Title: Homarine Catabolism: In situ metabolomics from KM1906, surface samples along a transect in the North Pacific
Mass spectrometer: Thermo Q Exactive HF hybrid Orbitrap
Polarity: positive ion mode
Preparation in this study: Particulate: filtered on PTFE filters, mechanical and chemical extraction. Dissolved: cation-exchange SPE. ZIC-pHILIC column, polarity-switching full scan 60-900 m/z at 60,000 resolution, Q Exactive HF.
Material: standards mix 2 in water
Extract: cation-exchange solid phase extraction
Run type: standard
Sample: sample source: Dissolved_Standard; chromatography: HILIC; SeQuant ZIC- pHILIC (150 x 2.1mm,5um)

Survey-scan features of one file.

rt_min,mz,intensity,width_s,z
12.08,582.062,3.4e5,14,1
12.08,209.013,2.1e5,98,-
12.13,560.080,2.1e6,15,1
12.13,98.985,7.9e5,28,-
12.13,173.021,6.3e5,14,1
12.13,195.003,4.1e5,15,-
12.18,139.988,4.9e5,106,-
12.22,193.002,5.4e5,101,-
12.22,156.991,3.1e5,107,-
12.22,194.998,2.2e5,102,-
12.24,162.998,5.3e5,17,1
12.24,309.041,2.1e5,198,-
12.25,207.018,5.2e5,102,-
12.25,112.051,2.3e5,167,-
12.25,164.971,2.2e5,90,-
12.31,124.007,3.0e5,9,-
12.37,608.090,1.6e6,13,1
12.37,170.012,1.1e6,15,-
12.37,630.072,3.4e5,14,1
12.37,124.087,3.2e5,15,-
12.37,124.007,3.1e5,8,-
12.39,428.037,7.3e5,14,1
12.39,204.087,5.0e5,11,1
12.39,625.116,4.1e5,12,1
12.39,138.055,3.1e5,11,1
12.44,325.113,2.7e5,23,1
12.44,388.182,2.2e5,18,1
12.45,360.150,2.5e6,20,1
12.45,343.124,2.4e5,27,-
12.51,365.106,3.8e6,26,1
12.51,178.986,4.7e5,103,-
12.51,349.132,4.1e5,25,1
12.53,75.056,3.0e5,82,-
12.65,223.075,3.3e6,16,1
12.65,245.057,7.0e5,14,1
12.78,315.105,5.8e5,11,1
12.78,253.009,2.4e5,16,-
12.79,97.029,3.1e5,17,1
12.79,261.037,2.4e5,14,-
12.82,278.064,2.0e5,13,-
